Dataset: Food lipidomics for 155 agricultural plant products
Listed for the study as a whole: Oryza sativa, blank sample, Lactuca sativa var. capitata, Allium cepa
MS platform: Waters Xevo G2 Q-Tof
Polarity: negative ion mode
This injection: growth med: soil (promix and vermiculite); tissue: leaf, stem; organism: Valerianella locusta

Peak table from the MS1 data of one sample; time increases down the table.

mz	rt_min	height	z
804.572	5.52	2.0e2	-
219.847	5.54	8.7e2	-
1005.532	5.54	7.8e2	-
221.844	5.54	6.4e2	-
996.576	5.54	6.1e2	-
957.525	5.54	4.7e2	-
255.819	5.54	4.6e2	-
931.496	5.54	3.8e2	-
1011.546	5.54	3.6e2	-
983.556	5.54	3.4e2	-
1059.721	5.54	2.8e2	-
1020.572	5.54	2.7e2	-
1030.575	5.56	4.1e2	-
967.554	5.56	2.9e2	-
438.437	5.56	2.5e2	-
144.878	5.59	5.2e2	-
1026.562	5.59	2.2e2	-
1007.553	5.60	3.8e2	-
142.882	5.60	3.0e2	-
669.446	5.60	2.5e2	-
668.619	5.61	8.4e2	-
871.630	5.61	6.7e2	-
876.627	5.61	4.2e2	-
873.638	5.61	3.0e2	-
898.662	5.62	8.2e2	1
1574.182	5.65	6.0e2	-
826.566	5.65	5.9e2	-
856.600	5.65	4.0e2	-
182.839	5.65	2.5e2	-
148.053	5.65	1.9e2	-
754.619	5.68	7.4e2	-
844.611	5.68	6.4e2	-
861.478	5.68	6.2e2	-
782.555	5.68	5.1e2	-
827.553	5.68	5.1e2	-
839.614	5.68	3.4e2	-
977.739	5.68	2.9e2	-
816.526	5.71	3.3e2	-
322.715	5.71	2.4e2	-
900.653	5.71	1.8e2	-
976.720	5.74	7.4e2	-
888.649	5.74	6.0e2	-
1030.685	5.76	5.4e2	1
144.881	5.76	3.6e2	-
1051.738	5.77	8.4e2	-
933.697	5.77	6.6e2	-
672.465	5.77	5.2e2	-
1030.700	5.77	5.0e2	1
101.937	5.78	4.2e2	-
696.464	5.78	3.4e2	-
1075.734	5.78	2.8e2	-
878.640	5.78	2.2e2	-
663.435	5.79	7.1e2	-
910.582	5.79	4.8e2	-
693.455	5.79	2.7e2	-
876.617	5.81	5.7e2	-
828.589	5.81	2.2e2	-
496.485	5.81	2.1e2	-
495.475	5.81	7.7e2	-
219.847	5.81	2.9e2	-
872.623	5.81	2.4e2	-
1096.721	5.82	3.3e2	-
951.509	5.82	3.2e2	-
859.630	5.82	2.9e2	-
123.056	5.83	3.0e2	-
904.654	5.83	2.7e2	-
669.442	5.83	7.1e2	1
800.547	5.83	5.9e2	-
747.638	5.83	5.6e2	1
715.630	5.83	4.2e2	-
802.558	5.83	3.9e2	-
877.620	5.83	3.7e2	-
124.050	5.83	2.3e2	-
695.463	5.84	8.3e2	-
856.627	5.84	7.4e2	-
671.468	5.84	6.1e2	-
465.466	5.84	3.9e2	-
137.011	5.84	2.9e2	-
130.042	5.84	2.7e2	-
771.651	5.84	2.1e2	-
688.596	5.85	2.4e2	-
952.509	5.85	2.0e2	-
857.647	5.86	8.3e2	-
1080.730	5.86	5.2e2	-
697.482	5.86	4.8e2	-
768.647	5.86	4.3e2	-
527.453	5.87	6.1e2	-
870.615	5.87	6.1e2	-
952.738	5.87	2.0e2	1
527.445	5.88	8.9e2	-
689.603	5.88	2.1e2	-
874.487	5.89	4.8e2	-
840.572	5.89	4.2e2	-
859.642	5.89	3.8e2	-
752.654	5.89	2.0e2	-
748.657	5.90	6.3e2	-
749.657	5.90	6.1e2	-
822.624	5.90	3.8e2	-
696.457	5.90	3.3e2	-
803.565	5.90	2.4e2	-
734.628	5.93	6.1e2	-
901.681	5.93	5.5e2	-
913.664	5.93	4.7e2	-
784.624	5.95	4.9e2	-
549.532	5.95	4.6e2	-
840.560	5.95	3.5e2	-
897.683	5.95	3.2e2	-
182.836	5.95	2.4e2	-
871.633	5.98	6.5e2	-
874.637	5.98	6.4e2	1
187.939	5.98	3.5e2	-
134.895	5.98	2.7e2	-
159.977	5.98	2.1e2	-
1053.757	5.99	6.0e2	-
802.550	5.99	4.1e2	-
925.597	5.99	3.8e2	-
485.274	5.99	2.7e2	-
888.659	6.00	4.6e2	1
1055.752	6.00	3.2e2	-
951.515	6.00	2.2e2	-
677.445	6.01	6.0e2	-
437.441	6.01	4.7e2	-
195.812	6.01	4.6e2	-
926.582	6.01	3.0e2	-
466.478	6.01	2.8e2	-
194.080	6.01	2.8e2	-
876.639	6.01	2.6e2	-
160.844	6.05	3.5e2	-
843.595	6.07	4.6e2	-
939.534	6.07	3.5e2	-
704.620	6.09	6.1e2	-
703.630	6.09	5.9e2	-
221.841	6.09	2.6e2	-
199.806	6.09	2.2e2	-
742.649	6.11	8.8e2	-
696.651	6.11	6.5e2	-
732.627	6.11	5.7e2	-
937.547	6.11	5.4e2	-
885.649	6.11	2.8e2	-
137.037	6.11	1.9e2	-
197.810	6.12	6.4e2	-
466.471	6.13	3.2e2	-
666.640	6.13	2.5e2	-
671.468	6.14	6.7e2	1
589.520	6.14	3.1e2	-
714.623	6.15	6.5e2	-
1439.897	6.15	5.9e2	-
822.654	6.15	5.6e2	-
123.056	6.15	1.9e2	-
100.931	6.17	7.3e2	-
741.633	6.17	5.3e2	-
322.719	6.17	5.0e2	-
796.677	6.17	3.3e2	-
901.662	6.17	2.9e2	-
768.673	6.17	2.9e2	-
848.660	6.17	2.3e2	-
838.626	6.19	6.0e2	-
158.974	6.19	6.0e2	-
795.669	6.19	3.9e2	-
797.672	6.19	3.7e2	-
748.634	6.19	3.5e2	-
900.678	6.19	2.9e2	-
866.632	6.19	2.8e2	-
1441.886	6.19	2.6e2	-
889.509	6.19	2.5e2	-
912.687	6.21	6.0e2	-
833.520	6.21	4.3e2	-
124.053	6.21	2.8e2	-
826.656	6.22	3.4e2	-
741.650	6.22	2.6e2	-
1007.622	6.22	2.0e2	1
195.808	6.23	8.6e2	-
479.486	6.23	6.9e2	-
669.437	6.23	3.9e2	-
747.641	6.24	7.8e2	-
563.531	6.24	4.5e2	-
840.569	6.24	2.5e2	-
793.663	6.24	2.5e2	-
591.580	6.24	6.3e2	-
1003.759	6.24	5.5e2	-
517.458	6.24	5.3e2	-
144.879	6.24	4.3e2	-
913.663	6.24	4.1e2	-
1032.764	6.24	2.8e2	-
885.676	6.24	6.6e2	-
877.650	6.24	2.5e2	-
916.694	6.24	2.3e2	-
876.649	6.24	2.0e2	-
886.672	6.25	7.9e2	-
1440.900	6.25	6.2e2	-
938.542	6.25	5.4e2	-
669.451	6.25	4.5e2	-
549.548	6.25	2.2e2	-
872.562	6.25	6.8e2	-
966.635	6.25	3.9e2	-
160.842	6.25	2.9e2	-
480.495	6.25	2.5e2	-
201.802	6.25	2.2e2	-
884.623	6.25	2.1e2	-
861.686	6.25	2.0e2	-
